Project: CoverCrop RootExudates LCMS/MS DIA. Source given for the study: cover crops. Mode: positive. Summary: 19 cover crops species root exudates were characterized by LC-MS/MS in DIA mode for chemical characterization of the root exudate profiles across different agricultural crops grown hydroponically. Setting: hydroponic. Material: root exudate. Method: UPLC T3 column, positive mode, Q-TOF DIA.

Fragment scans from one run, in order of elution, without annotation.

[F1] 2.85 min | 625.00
115.054 9
143.074 11
144.081 36
147.044 21
177.055 9
204.981 15
215.052 19
261.131 100
262.134 12
273.094 42

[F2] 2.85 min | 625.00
108.045 16
115.054 18
143.073 19
144.080 58
147.044 41
177.055 16
204.981 27
215.053 33
261.131 100
273.094 69

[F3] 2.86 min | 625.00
108.044 30
115.054 23
143.073 24
144.080 76
147.044 70
177.055 26
204.981 46
215.052 43
261.131 75
273.094 100

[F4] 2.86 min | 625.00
108.045 49
114.098 23
115.054 22
144.080 67
147.044 97
177.055 33
204.981 59
215.053 40
261.131 43
273.094 100

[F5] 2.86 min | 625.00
108.045 61
114.098 21
144.080 42
145.028 21
147.044 100
177.055 35
204.981 64
215.052 25
261.132 20
273.094 90

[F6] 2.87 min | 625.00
96.045 26
108.045 62
120.081 26
144.080 27
145.027 24
147.044 100
177.055 36
193.966 21
204.981 68
273.095 78

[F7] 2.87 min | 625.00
96.045 27
108.045 58
120.081 34
145.027 29
147.044 100
177.055 45
193.966 26
204.981 85
273.094 88
371.007 25

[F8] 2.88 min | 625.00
96.045 28
108.045 37
120.080 33
145.027 37
147.044 93
177.055 54
193.966 31
204.981 100
273.094 88
371.007 29

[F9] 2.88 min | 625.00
96.045 25
138.055 23
145.027 44
147.044 72
160.991 24
177.055 61
193.967 30
204.981 100
273.094 70
371.007 29

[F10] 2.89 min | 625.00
96.045 21
121.028 20
145.027 50
147.044 56
160.991 22
177.055 69
193.966 29
204.981 100
273.094 60
371.007 32

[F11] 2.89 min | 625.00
121.029 21
145.028 48
147.044 47
160.991 21
177.055 64
193.966 29
204.981 100
273.094 52
352.997 18
371.007 32

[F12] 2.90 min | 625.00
121.028 21
145.027 41
147.044 44
160.991 20
177.055 54
193.966 29
204.981 100
273.094 54
352.996 19
371.007 34

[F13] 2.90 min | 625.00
121.028 22
145.026 32
147.044 49
160.991 20
177.055 43
193.966 30
204.981 100
273.094 61
352.996 20
371.007 33

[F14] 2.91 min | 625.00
96.045 21
121.028 21
145.026 26
147.044 53
160.991 20
177.055 39
193.966 30
204.981 100
273.094 81
371.007 32

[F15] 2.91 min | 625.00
96.045 28
121.028 21
145.025 22
147.044 60
158.096 21
177.055 35
193.966 25
204.981 89
273.094 100
371.007 25

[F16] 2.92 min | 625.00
96.045 36
121.028 16
145.027 17
147.044 61
158.096 22
177.055 31
193.966 17
204.981 55
273.094 100
371.007 16

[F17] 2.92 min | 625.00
96.045 49
99.008 16
115.054 16
145.027 17
147.044 69
158.096 22
177.055 36
204.981 33
215.052 15
273.094 100

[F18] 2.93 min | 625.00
96.045 56
115.054 19
145.028 18
147.044 78
158.096 28
162.055 17
177.055 47
204.981 17
273.094 100
387.192 22

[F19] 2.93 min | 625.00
96.045 62
114.099 21
115.054 24
145.029 28
147.044 100
158.096 40
162.055 23
177.055 63
273.094 96
387.191 34

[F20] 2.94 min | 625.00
96.045 44
115.054 24
145.028 24
147.044 100
158.096 44
162.055 23
177.055 63
215.053 20
273.094 74
387.191 33

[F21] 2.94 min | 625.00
96.045 26
114.100 17
115.054 24
145.028 19
147.044 100
158.096 39
177.055 48
215.053 18
273.094 51
387.191 21

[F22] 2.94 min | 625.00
96.045 13
114.100 16
115.054 23
119.049 13
145.029 15
147.044 100
158.097 28
177.055 36
215.053 14
273.095 39

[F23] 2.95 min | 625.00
114.100 16
115.054 22
119.049 14
145.028 12
147.044 100
148.047 11
158.096 18
177.055 29
218.119 12
273.095 31

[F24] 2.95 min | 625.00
114.101 16
115.054 22
119.049 14
138.055 11
147.044 100
158.096 12
170.061 11
177.055 27
218.118 11
273.095 25

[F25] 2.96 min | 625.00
114.100 16
115.054 24
119.049 14
138.055 11
145.029 13
147.044 100
170.060 11
177.055 32
273.095 25
277.166 12

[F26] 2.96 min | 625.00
114.100 21
115.054 19
119.050 15
138.055 13
145.029 18
147.044 100
177.055 45
273.094 27
277.166 14
307.176 12

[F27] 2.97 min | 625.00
114.101 22
115.054 15
119.049 13
138.056 13
145.029 26
147.044 100
177.055 64
273.095 22
277.166 16
307.177 18

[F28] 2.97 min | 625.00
114.101 24
115.054 10
119.050 14
138.055 14
145.028 29
147.044 100
177.055 73
273.094 16
277.166 16
307.176 21

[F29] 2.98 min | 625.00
114.101 23
119.049 13
138.055 15
145.029 27
147.044 100
148.047 10
177.055 67
218.119 10
277.166 16
307.176 19

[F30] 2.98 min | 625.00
114.101 23
119.049 13
138.055 17
145.029 19
147.044 100
169.076 10
177.055 49
218.119 10
277.166 16
307.176 14

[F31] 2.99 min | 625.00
114.100 21
119.050 14
138.055 16
145.029 11
147.044 100
148.047 10
169.077 10
177.055 29
218.118 9
277.167 16

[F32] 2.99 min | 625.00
114.100 18
119.049 13
138.055 13
147.044 100
148.047 10
169.077 8
177.055 15
217.134 9
218.119 9
277.166 16

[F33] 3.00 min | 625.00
114.101 16
119.049 14
138.055 8
147.044 100
148.047 9
177.055 6
217.134 8
218.119 9
260.140 8
277.166 17

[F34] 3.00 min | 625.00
91.054 5
114.102 13
119.049 13
138.055 5
147.044 100
148.047 10
217.134 9
218.119 9
260.139 8
277.166 17

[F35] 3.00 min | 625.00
91.054 5
114.102 13
119.049 14
147.044 100
147.167 4
148.047 10
217.134 9
218.119 10
260.140 8
277.166 17

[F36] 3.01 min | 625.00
91.054 5
114.102 13
119.049 13
147.044 100
147.167 4
148.048 10
217.134 9
218.119 10
260.140 8
277.166 17

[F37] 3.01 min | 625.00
91.055 5
114.102 13
119.049 13
147.044 100
147.167 4
148.048 10
217.134 8
218.119 9
260.140 8
277.166 17

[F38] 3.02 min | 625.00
91.054 6
114.102 14
119.049 13
147.044 100
148.047 10
217.133 8
218.119 9
260.140 9
277.166 18
319.136 6

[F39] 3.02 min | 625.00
114.102 15
119.049 12
138.055 9
147.044 100
148.048 9
217.133 9
218.119 10
260.140 9
277.166 17
319.136 10

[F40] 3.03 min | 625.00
91.055 10
114.102 21
119.049 13
138.055 22
147.044 100
173.023 11
277.166 18
305.158 19
319.137 20
393.247 14

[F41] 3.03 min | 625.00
55.055 33
70.065 37
83.086 25
84.960 34
112.112 26
114.101 35
138.055 51
147.044 100
305.158 39
319.137 38

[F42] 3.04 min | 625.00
108.045 34
112.112 38
114.100 43
130.051 33
138.055 90
147.044 87
305.157 100
317.121 41
319.136 73
393.247 48

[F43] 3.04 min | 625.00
100.113 24
112.112 28
114.099 24
130.051 38
138.055 52
147.044 42
305.157 100
317.120 32
319.136 59
393.247 40

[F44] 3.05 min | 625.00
84.045 22
100.113 23
112.112 23
130.051 41
138.055 28
147.045 25
177.056 20
305.157 100
319.137 53
393.247 31

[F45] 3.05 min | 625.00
84.044 22
100.112 23
112.112 19
130.051 41
147.044 16
177.055 17
212.127 18
305.157 100
319.136 44
393.247 29

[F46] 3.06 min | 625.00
84.045 18
100.112 19
108.045 14
130.051 34
212.129 15
305.158 100
306.161 14
319.137 33
393.247 20
451.215 14

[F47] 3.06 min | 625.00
84.045 18
100.112 16
108.045 17
130.051 29
212.128 13
305.157 100
306.162 12
319.137 25
393.247 18
451.214 12

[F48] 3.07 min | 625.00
84.045 14
100.112 15
108.045 20
130.051 28
157.050 10
212.128 12
305.157 100
306.161 13
319.137 18
393.247 14

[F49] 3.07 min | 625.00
84.045 13
100.113 15
108.045 19
130.051 23
157.050 11
212.129 10
305.157 100
306.161 13
319.136 13
393.247 13

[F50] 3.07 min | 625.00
84.045 13
100.112 13
108.045 14
130.051 24
157.050 10
212.129 11
305.157 100
306.161 13
319.136 12
393.247 11

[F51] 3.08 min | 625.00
84.045 13
100.112 13
108.045 9
130.051 25
177.055 8
212.128 11
305.157 100
306.162 14
319.137 11
393.248 11

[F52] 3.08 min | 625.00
84.045 17
100.112 15
130.051 30
177.055 8
212.129 13
229.155 7
305.157 100
306.161 13
319.137 10
393.247 10

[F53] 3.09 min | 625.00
84.045 19
100.113 16
130.051 32
177.055 8
212.128 15
229.155 9
305.157 100
306.162 13
319.137 10
393.248 10

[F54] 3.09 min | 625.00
84.045 18
100.112 15
130.050 32
177.055 9
212.128 15
229.154 9
305.157 100
306.161 13
319.137 11
393.247 10

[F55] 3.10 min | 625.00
84.045 13
100.112 12
130.050 25
177.055 9
212.128 13
280.165 7
305.157 100
306.161 13
319.136 11
393.247 11

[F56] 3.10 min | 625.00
84.045 9
100.112 9
120.081 7
130.051 18
177.055 8
212.128 8
305.157 100
306.161 13
319.136 11
393.247 10

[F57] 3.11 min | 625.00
100.112 6
120.081 7
130.051 10
177.055 7
280.165 8
305.157 100
306.161 14
319.135 10
333.116 8
393.247 10

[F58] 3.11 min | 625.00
120.081 7
130.051 6
177.055 6
280.165 7
305.157 100
306.161 13
319.137 11
333.116 10
393.247 11
451.215 6

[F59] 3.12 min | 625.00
120.081 6
174.148 5
177.055 5
202.044 6
280.165 7
305.157 100
306.161 13
319.136 12
333.116 11
393.247 11

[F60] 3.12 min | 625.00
120.081 7
130.159 6
202.044 6
261.131 5
280.165 6
305.157 100
306.162 14
319.137 17
333.117 8
393.248 12
